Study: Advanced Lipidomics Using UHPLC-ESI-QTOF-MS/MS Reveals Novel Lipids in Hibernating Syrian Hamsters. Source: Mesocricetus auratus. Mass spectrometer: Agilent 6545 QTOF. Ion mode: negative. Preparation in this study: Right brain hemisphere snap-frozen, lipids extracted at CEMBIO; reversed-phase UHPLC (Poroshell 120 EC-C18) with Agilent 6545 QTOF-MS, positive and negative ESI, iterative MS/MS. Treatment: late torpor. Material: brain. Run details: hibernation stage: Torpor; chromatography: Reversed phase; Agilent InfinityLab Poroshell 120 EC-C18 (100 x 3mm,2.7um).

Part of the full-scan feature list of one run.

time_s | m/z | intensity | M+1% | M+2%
139 | 506.288 | 2.5e3 | 35 | -
139 | 399.271 | 2.4e3 | - | -
139 | 353.270 | 1.1e3 | - | -
139 | 608.320 | 9.8e2 | 44 | -
140 | 343.248 | 5.4e3 | 22 | -
140 | 660.351 | 1.4e3 | 45 | -
140 | 325.274 | 5.0e3 | 23 | -
140 | 534.319 | 2.0e3 | 41 | -
140 | 678.434 | 1.9e3 | 38 | -
140 | 716.494 | 1.3e3 | 33 | -
140 | 483.296 | 1.1e3 | - | -
141 | 369.300 | 1.6e3 | 33 | -
141 | 412.343 | 1.3e3 | - | -
141 | 622.337 | 1.1e3 | 41 | -
141 | 676.381 | 1.1e3 | 45 | -
141 | 366.301 | 6.9e3 | 24 | -
141 | 311.259 | 1.3e3 | - | -
141 | 429.289 | 1.1e3 | - | -
141 | 415.273 | 9.5e2 | - | -
142 | 520.304 | 4.8e3 | 34 | -
142 | 151.026 | 1.7e3 | - | -
142 | 505.254 | 1.5e3 | 35 | -
142 | 562.314 | 1.5e3 | 44 | -
142 | 349.274 | 9.8e2 | - | -
142 | 335.220 | 2.2e3 | - | -
142 | 587.296 | 9.9e2 | - | -
143 | 576.330 | 1.7e3 | 50 | -
143 | 674.367 | 1.6e3 | 46 | -
143 | 437.267 | 2.7e3 | 26 | -
143 | 366.265 | 1.9e3 | - | -
143 | 299.258 | 1.8e3 | 31 | -
143 | 352.287 | 1.6e3 | - | -
144 | 636.349 | 1.8e3 | 39 | -
144 | 351.289 | 2.4e3 | - | -
144 | 517.337 | 2.3e3 | 33 | -
144 | 473.322 | 1.3e3 | - | -
144 | 710.422 | 1.2e3 | - | -
144 | 515.326 | 9.9e2 | - | -
144 | 696.407 | 9.6e2 | 45 | -
145 | 634.336 | 2.7e3 | 33 | -
145 | 497.311 | 1.1e3 | 32 | -
145 | 443.301 | 2.0e3 | 37 | -
146 | 523.327 | 1.6e3 | 37 | 27
146 | 578.345 | 1.3e3 | - | -
147 | 411.290 | 3.1e3 | 33 | -
148 | 648.351 | 1.6e3 | 39 | -
148 | 401.341 | 1.1e3 | - | -
148 | 421.296 | 1.0e3 | - | -
149 | 579.330 | 3.9e3 | 40 | 16
149 | 323.259 | 2.0e3 | 20 | -
149 | 433.297 | 1.8e3 | 35 | -
149 | 534.281 | 1.6e3 | - | -
149 | 620.356 | 1.1e3 | 42 | -
149 | 535.304 | 1.0e3 | - | -
150 | 356.280 | 4.4e3 | 26 | -
150 | 380.280 | 4.3e3 | 28 | -
150 | 491.337 | 1.1e3 | 41 | -
150 | 616.285 | 9.5e2 | - | -
150 | 394.296 | 3.4e3 | - | -
150 | 473.283 | 3.2e3 | 50 | -
151 | 361.259 | 7.3e3 | 26 | 5
151 | 419.315 | 1.6e3 | - | -
151 | 692.449 | 1.4e3 | 56 | -
151 | 475.288 | 1.1e3 | - | -
151 | 429.287 | 5.0e3 | 26 | -
151 | 676.344 | 1.4e3 | 36 | -
151 | 395.280 | 1.1e3 | - | -
151 | 670.390 | 1.0e3 | 48 | -
151 | 638.362 | 1.0e3 | 52 | -
152 | 373.270 | 2.1e3 | 26 | 29
152 | 395.302 | 1.2e3 | - | -
152 | 531.270 | 1.1e3 | - | -
152 | 654.361 | 3.7e3 | 48 | 15
152 | 769.377 | 1.7e3 | 54 | -
153 | 463.282 | 4.8e3 | - | -
153 | 690.359 | 1.1e3 | 43 | -
153 | 668.377 | 3.1e3 | 41 | -
153 | 543.353 | 1.4e3 | 47 | -
153 | 652.381 | 1.3e3 | 46 | -
154 | 412.342 | 2.3e3 | 35 | -
154 | 650.367 | 1.6e3 | 47 | -
154 | 549.339 | 1.3e3 | 50 | -
154 | 383.291 | 1.2e3 | - | -
154 | 680.341 | 2.1e3 | 39 | -
154 | 593.344 | 1.6e3 | 47 | -
154 | 499.327 | 1.4e3 | - | -
154 | 341.268 | 1.4e3 | - | -
155 | 339.253 | 6.2e3 | 23 | -
155 | 491.238 | 2.1e3 | 22 | -
155 | 428.338 | 1.9e3 | 37 | -
155 | 425.326 | 1.6e3 | 42 | -
155 | 662.362 | 1.2e3 | 60 | -
155 | 658.332 | 1.0e3 | - | -
155 | 718.352 | 3.2e3 | 36 | -
155 | 151.995 | 2.3e3 | - | -
155 | 480.311 | 2.1e3 | - | -
155 | 518.289 | 1.7e3 | - | -
155 | 536.300 | 1.3e3 | 43 | -
155 | 409.298 | 1.2e3 | - | -
155 | 800.355 | 1.1e3 | 47 | -
